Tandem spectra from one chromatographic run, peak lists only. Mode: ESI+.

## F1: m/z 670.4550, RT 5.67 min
moz=670.455; i=1000 / moz=667.510; i=53 / moz=667.456; i=34 / moz=667.785; i=30 / moz=668.494; i=19 / moz=668.430; i=15 / moz=325.197; i=15 / moz=505.337; i=14 / moz=666.783; i=12 / moz=186.122; i=12 / moz=668.130; i=12 / moz=291.216; i=10 / moz=667.397; i=10 / moz=667.696; i=10 / moz=327.143; i=9 / moz=512.426; i=9 / moz=667.557; i=8 / moz=115.070; i=8

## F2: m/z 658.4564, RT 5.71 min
moz=185.115; i=1000 / moz=186.120; i=874 / moz=117.087; i=838 / moz=175.130; i=753 / moz=157.100; i=727 / moz=214.138; i=603 / moz=215.145; i=594 / moz=115.070; i=572 / moz=273.186; i=531 / moz=244.163; i=502 / moz=243.159; i=491 / moz=389.248; i=478 / moz=655.428; i=463 / moz=81.025; i=428 / moz=655.930; i=413 / moz=302.209; i=386 / moz=447.290; i=375 / moz=563.373; i=375

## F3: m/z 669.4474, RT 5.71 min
moz=669.448; i=1000 / moz=667.456; i=180 / moz=667.790; i=160 / moz=667.515; i=73 / moz=666.444; i=60 / moz=365.135; i=48 / moz=666.485; i=47 / moz=667.407; i=44 / moz=643.588; i=38 / moz=447.314; i=27 / moz=666.541; i=26 / moz=217.175; i=23 / moz=273.185; i=22 / moz=659.448; i=21 / moz=225.118; i=20 / moz=219.812; i=18 / moz=486.422; i=18 / moz=603.180; i=18

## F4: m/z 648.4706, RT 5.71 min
moz=337.104; i=1000 / moz=175.130; i=259 / moz=117.087; i=257 / moz=137.104; i=248 / moz=233.175; i=246 / moz=108.081; i=182 / moz=645.483; i=141 / moz=115.071; i=108 / moz=166.127; i=96 / moz=338.105; i=94 / moz=99.076; i=87 / moz=157.119; i=83 / moz=262.195; i=56 / moz=133.083; i=55 / moz=291.211; i=55 / moz=646.499; i=47 / moz=367.269; i=46 / moz=204.151; i=44

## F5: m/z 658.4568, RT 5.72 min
moz=185.115; i=1000 / moz=655.430; i=866 / moz=214.138; i=782 / moz=186.123; i=778 / moz=117.086; i=744 / moz=115.072; i=638 / moz=655.934; i=585 / moz=273.187; i=513 / moz=243.160; i=457 / moz=215.144; i=435 / moz=233.174; i=395 / moz=655.476; i=390 / moz=503.317; i=304 / moz=175.130; i=289 / moz=156.090; i=276 / moz=99.075; i=273 / moz=289.203; i=254 / moz=389.247; i=246

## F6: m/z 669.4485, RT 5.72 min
moz=669.448; i=1000 / moz=667.453; i=261 / moz=667.789; i=231 / moz=666.453; i=83 / moz=667.390; i=42 / moz=365.138; i=37 / moz=117.086; i=35 / moz=346.181; i=26 / moz=665.458; i=26 / moz=667.886; i=25 / moz=643.585; i=23 / moz=622.780; i=20 / moz=186.126; i=20 / moz=217.122; i=20 / moz=359.040; i=19 / moz=454.290; i=19 / moz=667.594; i=19 / moz=667.672; i=19

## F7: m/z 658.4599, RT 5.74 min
moz=655.433; i=1000 / moz=655.934; i=485 / moz=656.439; i=297 / moz=185.115; i=194 / moz=186.121; i=135 / moz=273.185; i=106 / moz=505.335; i=81 / moz=115.072; i=73 / moz=656.934; i=69 / moz=244.166; i=56 / moz=561.362; i=53 / moz=371.247; i=50 / moz=389.248; i=41

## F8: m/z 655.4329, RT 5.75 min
moz=655.430; i=1000 / moz=338.110; i=386 / moz=337.101; i=286 / moz=108.082; i=123 / moz=653.406; i=115 / moz=166.123; i=101 / moz=447.290; i=97 / moz=217.105; i=92 / moz=652.401; i=90 / moz=215.140; i=83 / moz=157.121; i=81 / moz=195.804; i=74 / moz=117.089; i=69 / moz=653.460; i=65 / moz=175.134; i=60 / moz=339.112; i=60 / moz=186.122; i=55 / moz=115.070; i=54

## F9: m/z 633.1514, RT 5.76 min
moz=633.144; i=1000 / moz=87.039; i=665 / moz=137.104; i=445 / moz=233.176; i=422 / moz=108.083; i=338 / moz=166.125; i=289 / moz=631.417; i=272 / moz=157.119; i=240 / moz=175.127; i=202 / moz=101.092; i=191 / moz=99.076; i=185 / moz=115.072; i=176 / moz=630.453; i=162 / moz=117.088; i=136 / moz=207.129; i=133 / moz=224.188; i=133 / moz=231.152; i=121 / moz=630.890; i=110

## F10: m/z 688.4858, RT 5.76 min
moz=117.086; i=1000 / moz=186.122; i=888 / moz=175.131; i=724 / moz=244.165; i=710 / moz=233.172; i=680 / moz=215.146; i=669 / moz=302.208; i=582 / moz=389.257; i=578 / moz=447.291; i=493 / moz=273.190; i=425 / moz=157.101; i=416 / moz=686.480; i=372 / moz=679.457; i=338 / moz=685.478; i=324 / moz=81.027; i=285 / moz=101.092; i=285 / moz=302.706; i=267 / moz=245.172; i=235

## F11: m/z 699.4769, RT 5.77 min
moz=699.478; i=1000 / moz=337.111; i=26 / moz=117.090; i=24 / moz=696.977; i=21 / moz=101.091; i=20 / moz=360.252; i=16 / moz=697.512; i=16 / moz=697.952; i=15 / moz=186.123; i=15 / moz=389.250; i=15 / moz=371.098; i=14 / moz=697.468; i=13 / moz=338.105; i=12 / moz=381.183; i=12 / moz=695.425; i=12 / moz=697.320; i=11 / moz=696.443; i=10 / moz=696.523; i=10

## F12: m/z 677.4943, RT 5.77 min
moz=365.136; i=1000 / moz=337.105; i=570 / moz=117.087; i=355 / moz=175.131; i=315 / moz=204.152; i=307 / moz=233.173; i=250 / moz=366.139; i=169 / moz=108.081; i=157 / moz=675.453; i=117 / moz=115.070; i=110 / moz=87.040; i=99 / moz=262.197; i=94 / moz=338.109; i=90 / moz=99.077; i=87 / moz=157.121; i=86 / moz=674.498; i=86 / moz=137.103; i=81 / moz=291.221; i=79

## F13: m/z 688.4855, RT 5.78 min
moz=186.120; i=1000 / moz=117.086; i=784 / moz=175.130; i=621 / moz=215.144; i=547 / moz=505.333; i=442 / moz=233.172; i=428 / moz=331.226; i=318 / moz=99.075; i=295 / moz=389.249; i=287 / moz=244.166; i=286 / moz=621.418; i=278 / moz=563.378; i=233 / moz=273.188; i=232 / moz=447.291; i=231 / moz=115.072; i=212 / moz=157.102; i=190 / moz=101.092; i=189 / moz=679.469; i=185

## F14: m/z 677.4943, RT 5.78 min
moz=175.131; i=1000 / moz=365.136; i=702 / moz=117.087; i=582 / moz=137.105; i=503 / moz=108.082; i=435 / moz=233.175; i=395 / moz=166.125; i=368 / moz=204.153; i=333 / moz=157.119; i=293 / moz=291.217; i=270 / moz=262.197; i=215 / moz=337.109; i=186 / moz=366.140; i=166 / moz=87.039; i=163 / moz=338.109; i=137 / moz=115.072; i=131 / moz=99.078; i=126 / moz=675.443; i=105

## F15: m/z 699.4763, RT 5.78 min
moz=699.477; i=1000 / moz=696.426; i=24 / moz=688.985; i=20 / moz=697.492; i=18 / moz=696.998; i=18 / moz=186.120; i=16 / moz=337.101; i=16 / moz=621.417; i=15 / moz=175.133; i=14 / moz=697.444; i=13 / moz=235.158; i=12 / moz=695.443; i=11 / moz=696.922; i=11 / moz=201.131; i=10 / moz=697.320; i=10 / moz=237.074; i=10 / moz=215.151; i=10 / moz=389.247; i=9

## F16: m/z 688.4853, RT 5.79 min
moz=186.123; i=1000 / moz=215.143; i=674 / moz=244.165; i=523 / moz=117.088; i=510 / moz=175.130; i=470 / moz=81.027; i=298 / moz=447.293; i=296 / moz=233.174; i=290 / moz=273.185; i=276 / moz=115.071; i=246 / moz=157.101; i=240 / moz=389.254; i=231 / moz=563.375; i=231 / moz=302.206; i=211 / moz=621.417; i=207 / moz=505.333; i=196 / moz=679.457; i=172 / moz=313.198; i=155

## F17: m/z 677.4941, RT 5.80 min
moz=175.131; i=1000 / moz=365.135; i=825 / moz=117.087; i=680 / moz=108.082; i=613 / moz=233.174; i=519 / moz=337.104; i=423 / moz=137.103; i=417 / moz=166.125; i=387 / moz=204.153; i=372 / moz=291.216; i=237 / moz=115.071; i=231 / moz=99.078; i=193 / moz=157.121; i=191 / moz=366.139; i=181 / moz=87.039; i=178 / moz=262.194; i=176 / moz=195.148; i=127 / moz=338.108; i=108

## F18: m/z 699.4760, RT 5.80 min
moz=699.475; i=1000 / moz=697.509; i=25 / moz=215.144; i=25 / moz=696.496; i=17 / moz=697.449; i=10 / moz=337.111; i=10 / moz=696.980; i=10 / moz=244.172; i=9 / moz=331.221; i=9 / moz=697.011; i=8 / moz=186.122; i=7 / moz=302.215; i=7 / moz=621.434; i=7 / moz=695.970; i=7 / moz=115.069; i=7 / moz=506.332; i=6 / moz=233.172; i=6 / moz=619.438; i=6

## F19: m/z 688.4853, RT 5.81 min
moz=186.122; i=1000 / moz=215.144; i=909 / moz=244.164; i=846 / moz=273.186; i=648 / moz=117.087; i=634 / moz=175.130; i=616 / moz=302.208; i=419 / moz=99.076; i=383 / moz=447.295; i=351 / moz=389.254; i=341 / moz=157.103; i=326 / moz=115.072; i=290 / moz=81.026; i=272 / moz=233.171; i=239 / moz=621.419; i=237 / moz=505.331; i=228 / moz=563.379; i=218 / moz=686.449; i=208

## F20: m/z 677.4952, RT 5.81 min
moz=175.132; i=1000 / moz=117.087; i=937 / moz=108.082; i=729 / moz=365.137; i=722 / moz=233.172; i=615 / moz=204.153; i=601 / moz=137.104; i=505 / moz=166.125; i=478 / moz=337.104; i=432 / moz=99.076; i=309 / moz=366.140; i=290 / moz=262.195; i=257 / moz=291.218; i=240 / moz=367.270; i=186 / moz=115.070; i=155 / moz=195.148; i=150 / moz=146.108; i=124 / moz=157.117; i=124

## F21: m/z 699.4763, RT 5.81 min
moz=699.476; i=1000 / moz=697.500; i=27 / moz=186.125; i=18 / moz=273.186; i=14 / moz=696.996; i=11 / moz=244.171; i=11 / moz=696.461; i=11 / moz=697.446; i=11 / moz=302.211; i=10 / moz=389.277; i=10 / moz=337.105; i=8 / moz=101.093; i=7 / moz=503.326; i=6 / moz=688.511; i=6 / moz=157.100; i=6 / moz=175.129; i=6 / moz=255.148; i=6 / moz=697.553; i=6

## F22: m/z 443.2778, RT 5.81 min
moz=443.278; i=1000 / moz=441.372; i=519 / moz=235.166; i=33 / moz=427.354; i=30 / moz=315.102; i=28 / moz=423.363; i=26 / moz=217.194; i=24 / moz=287.245; i=24 / moz=159.118; i=22

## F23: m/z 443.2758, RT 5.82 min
moz=443.277; i=1000 / moz=441.375; i=592 / moz=423.358; i=142 / moz=440.393; i=119 / moz=441.314; i=56 / moz=440.328; i=55 / moz=423.318; i=50 / moz=425.372; i=47 / moz=345.278; i=46 / moz=389.165; i=46 / moz=235.169; i=45 / moz=401.337; i=41 / moz=213.040; i=37 / moz=441.240; i=37 / moz=350.898; i=34 / moz=125.086; i=34 / moz=159.115; i=34 / moz=163.144; i=33

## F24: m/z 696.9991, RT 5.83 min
moz=695.445; i=1000 / moz=696.998; i=811 / moz=694.607; i=629 / moz=115.073; i=545 / moz=101.091; i=492 / moz=186.122; i=455 / moz=337.109; i=447 / moz=233.176; i=432 / moz=302.198; i=432 / moz=688.993; i=432 / moz=505.343; i=409 / moz=693.623; i=394 / moz=243.164; i=386 / moz=185.113; i=364 / moz=331.214; i=356 / moz=694.392; i=356 / moz=693.470; i=333 / moz=147.114; i=326

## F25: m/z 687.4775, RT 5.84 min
moz=273.188; i=1000 / moz=186.121; i=974 / moz=215.145; i=919 / moz=185.113; i=908 / moz=684.453; i=857 / moz=117.087; i=790 / moz=115.071; i=766 / moz=684.950; i=749 / moz=175.129; i=685 / moz=214.137; i=649 / moz=157.101; i=542 / moz=447.296; i=492 / moz=685.451; i=456 / moz=81.026; i=398 / moz=233.170; i=397 / moz=389.255; i=397 / moz=244.164; i=388 / moz=156.091; i=382

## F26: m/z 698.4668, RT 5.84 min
moz=698.469; i=1000 / moz=695.397; i=60 / moz=695.448; i=56 / moz=186.123; i=46 / moz=695.513; i=43 / moz=215.144; i=41 / moz=447.291; i=37 / moz=696.430; i=37 / moz=337.096; i=36 / moz=687.479; i=31 / moz=389.248; i=29 / moz=349.186; i=29 / moz=108.084; i=28 / moz=357.067; i=27 / moz=268.179; i=24 / moz=447.403; i=24 / moz=696.541; i=23 / moz=387.283; i=21

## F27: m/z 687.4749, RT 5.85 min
moz=684.454; i=1000 / moz=684.954; i=710 / moz=685.455; i=451 / moz=185.115; i=285 / moz=175.128; i=172 / moz=214.140; i=169 / moz=115.071; i=164 / moz=186.120; i=163 / moz=243.159; i=163 / moz=117.087; i=144 / moz=81.027; i=131 / moz=685.960; i=120 / moz=687.476; i=103 / moz=389.255; i=94 / moz=244.167; i=90 / moz=387.232; i=90 / moz=563.378; i=85 / moz=157.097; i=81

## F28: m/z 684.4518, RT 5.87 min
moz=684.453; i=1000 / moz=681.429; i=87 / moz=680.935; i=64 / moz=681.506; i=51 / moz=371.099; i=49 / moz=682.481; i=46 / moz=99.074; i=43 / moz=365.142; i=42 / moz=680.495; i=41 / moz=175.131; i=40 / moz=681.975; i=35 / moz=115.068; i=33 / moz=367.145; i=32 / moz=215.144; i=32 / moz=87.037; i=31 / moz=425.143; i=30 / moz=366.137; i=29 / moz=290.153; i=29

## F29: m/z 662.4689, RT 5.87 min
moz=175.131; i=1000 / moz=409.269; i=735 / moz=87.038; i=717 / moz=117.087; i=686 / moz=659.500; i=471 / moz=467.311; i=465 / moz=186.124; i=403 / moz=233.176; i=357 / moz=496.332; i=348 / moz=166.128; i=323 / moz=108.081; i=308 / moz=115.073; i=283 / moz=660.499; i=274 / moz=409.763; i=268 / moz=176.135; i=237 / moz=215.148; i=237 / moz=554.364; i=222 / moz=659.444; i=219

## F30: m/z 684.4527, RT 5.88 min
moz=684.452; i=1000 / moz=371.099; i=81 / moz=681.475; i=67 / moz=680.938; i=64 / moz=315.035; i=56 / moz=156.093; i=48 / moz=366.145; i=47 / moz=682.478; i=46 / moz=681.982; i=42 / moz=367.142; i=38 / moz=115.078; i=34 / moz=273.187; i=33 / moz=297.023; i=32 / moz=661.446; i=32 / moz=681.536; i=31 / moz=337.101; i=29 / moz=185.118; i=27 / moz=505.330; i=27

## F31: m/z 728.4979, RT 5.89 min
moz=728.496; i=1000 / moz=337.100; i=141 / moz=725.474; i=112 / moz=724.458; i=61 / moz=724.960; i=60 / moz=725.402; i=47 / moz=726.520; i=41 / moz=186.118; i=33 / moz=725.544; i=33 / moz=724.373; i=29 / moz=157.097; i=26 / moz=726.459; i=25 / moz=724.564; i=24 / moz=726.594; i=23 / moz=288.180; i=20 / moz=726.426; i=19 / moz=490.381; i=18 / moz=686.439; i=18

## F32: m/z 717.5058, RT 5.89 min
moz=186.122; i=1000 / moz=244.167; i=731 / moz=117.087; i=559 / moz=215.146; i=543 / moz=157.099; i=529 / moz=233.173; i=482 / moz=302.205; i=450 / moz=175.135; i=438 / moz=273.191; i=386 / moz=715.531; i=357 / moz=99.076; i=349 / moz=447.294; i=346 / moz=715.475; i=324 / moz=331.227; i=314 / moz=505.335; i=293 / moz=621.420; i=224 / moz=81.025; i=213 / moz=563.373; i=197

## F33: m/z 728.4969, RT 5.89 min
moz=728.497; i=1000 / moz=337.106; i=379 / moz=724.965; i=67 / moz=338.110; i=44 / moz=725.474; i=42 / moz=726.550; i=28 / moz=725.556; i=26 / moz=726.026; i=23 / moz=726.475; i=22 / moz=339.101; i=19 / moz=725.383; i=19

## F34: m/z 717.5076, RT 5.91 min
moz=186.123; i=1000 / moz=215.145; i=905 / moz=244.165; i=697 / moz=117.088; i=685 / moz=302.208; i=534 / moz=175.130; i=529 / moz=505.333; i=437 / moz=157.101; i=424 / moz=273.188; i=418 / moz=447.296; i=389 / moz=233.174; i=367 / moz=99.075; i=332 / moz=679.459; i=332 / moz=563.381; i=278 / moz=715.531; i=255 / moz=115.072; i=250 / moz=389.251; i=238 / moz=81.026; i=231

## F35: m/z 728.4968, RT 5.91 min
moz=728.497; i=1000 / moz=337.105; i=154 / moz=725.456; i=36 / moz=338.113; i=30 / moz=726.017; i=29 / moz=724.972; i=28 / moz=725.551; i=17 / moz=724.467; i=16 / moz=117.087; i=15 / moz=505.327; i=15 / moz=413.268; i=13 / moz=215.153; i=13 / moz=186.121; i=12 / moz=725.971; i=12 / moz=726.511; i=10 / moz=371.239; i=10 / moz=725.869; i=9 / moz=99.076; i=9

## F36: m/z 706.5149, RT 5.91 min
moz=117.088; i=1000 / moz=175.130; i=948 / moz=233.172; i=774 / moz=108.082; i=600 / moz=204.153; i=448 / moz=365.138; i=428 / moz=137.104; i=387 / moz=115.070; i=306 / moz=262.193; i=294 / moz=291.218; i=269 / moz=87.037; i=237 / moz=99.076; i=227 / moz=337.103; i=213 / moz=703.534; i=206 / moz=166.125; i=205 / moz=157.119; i=177 / moz=702.945; i=164 / moz=234.178; i=147

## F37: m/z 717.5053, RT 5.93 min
moz=186.121; i=1000 / moz=215.143; i=939 / moz=117.088; i=727 / moz=244.166; i=690 / moz=447.295; i=673 / moz=273.186; i=668 / moz=389.251; i=435 / moz=175.131; i=417 / moz=505.335; i=385 / moz=157.101; i=374 / moz=233.175; i=355 / moz=679.463; i=345 / moz=621.424; i=344 / moz=99.076; i=339 / moz=302.207; i=295 / moz=313.197; i=254 / moz=331.227; i=245 / moz=185.116; i=233

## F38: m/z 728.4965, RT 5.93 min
moz=728.496; i=1000 / moz=725.463; i=23 / moz=337.104; i=17 / moz=726.012; i=16 / moz=726.539; i=13 / moz=725.513; i=12 / moz=724.953; i=12 / moz=505.334; i=11 / moz=273.183; i=10 / moz=725.401; i=9 / moz=215.148; i=9 / moz=725.967; i=9 / moz=244.165; i=8 / moz=725.550; i=7 / moz=186.119; i=6 / moz=233.176; i=6 / moz=389.257; i=6 / moz=724.403; i=5

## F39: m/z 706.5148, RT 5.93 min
moz=175.131; i=1000 / moz=233.174; i=963 / moz=117.087; i=912 / moz=108.081; i=722 / moz=137.103; i=580 / moz=365.137; i=462 / moz=115.072; i=451 / moz=204.152; i=391 / moz=166.124; i=286 / moz=262.195; i=260 / moz=291.218; i=249 / moz=99.075; i=240 / moz=702.953; i=165 / moz=367.265; i=154 / moz=157.122; i=131 / moz=101.090; i=106 / moz=483.354; i=101 / moz=703.513; i=94

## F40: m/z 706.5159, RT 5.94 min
moz=175.130; i=1000 / moz=117.088; i=672 / moz=108.081; i=651 / moz=233.173; i=581 / moz=204.153; i=508 / moz=137.103; i=500 / moz=166.126; i=403 / moz=262.195; i=344 / moz=291.217; i=270 / moz=365.136; i=266 / moz=99.076; i=198 / moz=115.072; i=189 / moz=87.039; i=172 / moz=703.458; i=165 / moz=157.120; i=158 / moz=195.147; i=136 / moz=101.093; i=121 / moz=234.177; i=103

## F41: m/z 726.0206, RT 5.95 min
moz=724.466; i=1000 / moz=726.021; i=688 / moz=723.484; i=390 / moz=723.546; i=346 / moz=505.327; i=299 / moz=273.184; i=294 / moz=337.109; i=286 / moz=215.144; i=277 / moz=291.223; i=260 / moz=723.398; i=255 / moz=175.130; i=251 / moz=185.119; i=247 / moz=331.236; i=221 / moz=244.167; i=216 / moz=429.280; i=216 / moz=389.246; i=208 / moz=721.407; i=199 / moz=679.469; i=195

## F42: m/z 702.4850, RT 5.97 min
moz=117.087; i=1000 / moz=204.152; i=924 / moz=175.130; i=830 / moz=137.104; i=810 / moz=233.173; i=753 / moz=166.124; i=648 / moz=115.071; i=594 / moz=157.119; i=404 / moz=101.091; i=381 / moz=99.075; i=352 / moz=200.119; i=318 / moz=108.082; i=303 / moz=195.149; i=296 / moz=87.039; i=260 / moz=229.140; i=256 / moz=262.194; i=256 / moz=291.215; i=231 / moz=699.980; i=211

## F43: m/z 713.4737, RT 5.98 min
moz=713.475; i=1000 / moz=710.457; i=301 / moz=711.481; i=173 / moz=115.072; i=163 / moz=186.121; i=156 / moz=215.143; i=124 / moz=709.478; i=92 / moz=244.163; i=88 / moz=679.464; i=87 / moz=389.252; i=85 / moz=503.316; i=82 / moz=81.025; i=81 / moz=117.089; i=73 / moz=185.112; i=71 / moz=711.001; i=71 / moz=505.334; i=68 / moz=447.303; i=66 / moz=563.369; i=66

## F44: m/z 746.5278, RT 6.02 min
moz=244.167; i=1000 / moz=186.123; i=754 / moz=117.085; i=685 / moz=215.144; i=671 / moz=273.187; i=616 / moz=233.170; i=499 / moz=743.562; i=418 / moz=447.292; i=354 / moz=744.565; i=326 / moz=302.207; i=283 / moz=115.069; i=281 / moz=99.076; i=267 / moz=175.132; i=264 / moz=360.257; i=253 / moz=293.205; i=250 / moz=81.063; i=246 / moz=302.704; i=246 / moz=563.379; i=241

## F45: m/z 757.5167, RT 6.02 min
moz=757.518; i=1000 / moz=754.500; i=318 / moz=753.487; i=196 / moz=755.500; i=138 / moz=755.601; i=135 / moz=755.553; i=75 / moz=445.317; i=47 / moz=215.145; i=36 / moz=489.339; i=32 / moz=458.313; i=29 / moz=365.137; i=28 / moz=87.038; i=28 / moz=755.038; i=26 / moz=389.172; i=25 / moz=195.157; i=24 / moz=118.098; i=23 / moz=401.291; i=23 / moz=325.149; i=21

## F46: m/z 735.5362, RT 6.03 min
moz=175.132; i=1000 / moz=233.173; i=826 / moz=117.088; i=710 / moz=204.153; i=652 / moz=137.103; i=490 / moz=733.544; i=473 / moz=108.082; i=385 / moz=166.125; i=315 / moz=157.123; i=288 / moz=291.213; i=276 / moz=195.146; i=269 / moz=87.040; i=232 / moz=337.101; i=223 / moz=732.498; i=211 / moz=262.193; i=209 / moz=349.255; i=176 / moz=320.240; i=155 / moz=101.091; i=137

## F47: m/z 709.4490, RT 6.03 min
moz=365.135; i=1000 / moz=366.140; i=411 / moz=707.492; i=373 / moz=401.291; i=251 / moz=337.101; i=175 / moz=175.126; i=153 / moz=707.164; i=149 / moz=137.104; i=137 / moz=204.152; i=82 / moz=378.277; i=82 / moz=413.386; i=82 / moz=279.054; i=80 / moz=133.080; i=76 / moz=445.305; i=75 / moz=320.236; i=73 / moz=707.407; i=73 / moz=707.566; i=69 / moz=87.049; i=66

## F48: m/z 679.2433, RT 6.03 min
moz=365.136; i=1000 / moz=337.105; i=491 / moz=366.139; i=213 / moz=677.482; i=185 / moz=338.107; i=133

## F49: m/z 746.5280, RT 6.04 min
moz=244.166; i=1000 / moz=273.186; i=780 / moz=215.144; i=719 / moz=186.122; i=700 / moz=117.088; i=667 / moz=302.209; i=642 / moz=175.132; i=492 / moz=157.100; i=431 / moz=233.174; i=395 / moz=679.457; i=329 / moz=447.293; i=328 / moz=621.418; i=261 / moz=563.382; i=243 / moz=99.077; i=232 / moz=389.250; i=230 / moz=235.155; i=226 / moz=185.113; i=224 / moz=505.344; i=209

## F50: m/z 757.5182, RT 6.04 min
moz=757.516; i=1000 / moz=754.492; i=118 / moz=753.490; i=58 / moz=755.598; i=48 / moz=755.546; i=45 / moz=755.486; i=38 / moz=755.034; i=32 / moz=445.309; i=24 / moz=117.085; i=17 / moz=367.116; i=16 / moz=273.177; i=14 / moz=87.037; i=13 / moz=337.106; i=12 / moz=563.378; i=11 / moz=457.310; i=11 / moz=447.291; i=10 / moz=679.449; i=10 / moz=445.246; i=10

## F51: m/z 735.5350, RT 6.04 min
moz=175.131; i=1000 / moz=117.086; i=846 / moz=233.172; i=656 / moz=108.082; i=531 / moz=204.153; i=427 / moz=137.104; i=402 / moz=166.126; i=399 / moz=262.194; i=301 / moz=291.216; i=269 / moz=115.070; i=259 / moz=367.280; i=161 / moz=733.531; i=151 / moz=291.724; i=141 / moz=99.077; i=132 / moz=157.120; i=131 / moz=87.041; i=120 / moz=407.300; i=113 / moz=320.241; i=108

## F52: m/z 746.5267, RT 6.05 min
moz=186.122; i=1000 / moz=244.165; i=870 / moz=215.145; i=819 / moz=175.130; i=796 / moz=273.185; i=660 / moz=117.087; i=631 / moz=447.292; i=437 / moz=302.208; i=418 / moz=115.072; i=374 / moz=233.175; i=356 / moz=563.378; i=337 / moz=389.258; i=326 / moz=81.027; i=323 / moz=99.077; i=317 / moz=737.507; i=313 / moz=505.335; i=308 / moz=101.091; i=277 / moz=157.100; i=277

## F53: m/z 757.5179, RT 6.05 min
moz=757.518; i=1000 / moz=754.490; i=81 / moz=753.490; i=38 / moz=755.572; i=25 / moz=755.502; i=25 / moz=186.125; i=19 / moz=755.035; i=14 / moz=273.190; i=13 / moz=175.131; i=12 / moz=331.228; i=11 / moz=445.290; i=11 / moz=244.173; i=9 / moz=447.306; i=9 / moz=737.501; i=8 / moz=621.420; i=8 / moz=563.378; i=8 / moz=215.143; i=8 / moz=337.108; i=7

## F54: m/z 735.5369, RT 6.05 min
moz=175.130; i=1000 / moz=117.088; i=766 / moz=233.175; i=717 / moz=204.152; i=485 / moz=108.082; i=444 / moz=262.196; i=393 / moz=166.123; i=361 / moz=137.104; i=354 / moz=291.219; i=264 / moz=115.073; i=173 / moz=157.120; i=162 / moz=99.075; i=156 / moz=425.310; i=151 / moz=195.147; i=150 / moz=349.262; i=138 / moz=367.266; i=131 / moz=87.039; i=108 / moz=101.093; i=103

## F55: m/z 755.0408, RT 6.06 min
moz=753.488; i=1000 / moz=337.104; i=107 / moz=445.304; i=77 / moz=751.513; i=68 / moz=186.122; i=60 / moz=401.293; i=58 / moz=755.041; i=54 / moz=367.114; i=42

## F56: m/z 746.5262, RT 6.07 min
moz=244.165; i=1000 / moz=215.144; i=972 / moz=186.121; i=815 / moz=273.186; i=732 / moz=117.087; i=712 / moz=302.207; i=459 / moz=175.131; i=435 / moz=157.102; i=391 / moz=563.377; i=374 / moz=185.113; i=373 / moz=447.288; i=346 / moz=331.230; i=335 / moz=505.339; i=304 / moz=81.026; i=300 / moz=737.502; i=300 / moz=115.071; i=282 / moz=389.258; i=275 / moz=214.136; i=270

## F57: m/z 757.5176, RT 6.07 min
moz=757.518; i=1000 / moz=754.496; i=57 / moz=755.562; i=29 / moz=755.037; i=21 / moz=117.087; i=17 / moz=753.501; i=17 / moz=175.129; i=16 / moz=215.141; i=14 / moz=563.378; i=11 / moz=753.552; i=10 / moz=186.122; i=10 / moz=505.335; i=9 / moz=337.107; i=8 / moz=157.100; i=6 / moz=447.292; i=6 / moz=185.110; i=6 / moz=173.116; i=5 / moz=115.068; i=5

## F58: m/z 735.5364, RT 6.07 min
moz=175.131; i=1000 / moz=233.172; i=703 / moz=117.087; i=620 / moz=262.195; i=409 / moz=137.104; i=378 / moz=115.072; i=354 / moz=108.081; i=308 / moz=204.152; i=284 / moz=166.124; i=277 / moz=291.218; i=249 / moz=99.076; i=214 / moz=195.147; i=190 / moz=87.039; i=166 / moz=157.120; i=137 / moz=367.268; i=112 / moz=425.313; i=99 / moz=483.351; i=99 / moz=101.091; i=90

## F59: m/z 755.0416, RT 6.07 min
moz=753.490; i=1000 / moz=755.038; i=77 / moz=367.115; i=51 / moz=489.347; i=51 / moz=117.089; i=46 / moz=752.461; i=46 / moz=244.162; i=40

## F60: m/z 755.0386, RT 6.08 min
moz=753.491; i=1000 / moz=755.036; i=134 / moz=337.106; i=74 / moz=186.121; i=66 / moz=445.305; i=65 / moz=215.141; i=57 / moz=679.465; i=57 / moz=175.129; i=41 / moz=214.140; i=41 / moz=367.112; i=40 / moz=563.375; i=40

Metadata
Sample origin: Homo sapiens
Instrument: maXis
Study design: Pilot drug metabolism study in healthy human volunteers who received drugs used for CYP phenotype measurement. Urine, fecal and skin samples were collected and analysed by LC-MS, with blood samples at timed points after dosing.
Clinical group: healthy
Material: skin
Data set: DrugMetabolism
Accession: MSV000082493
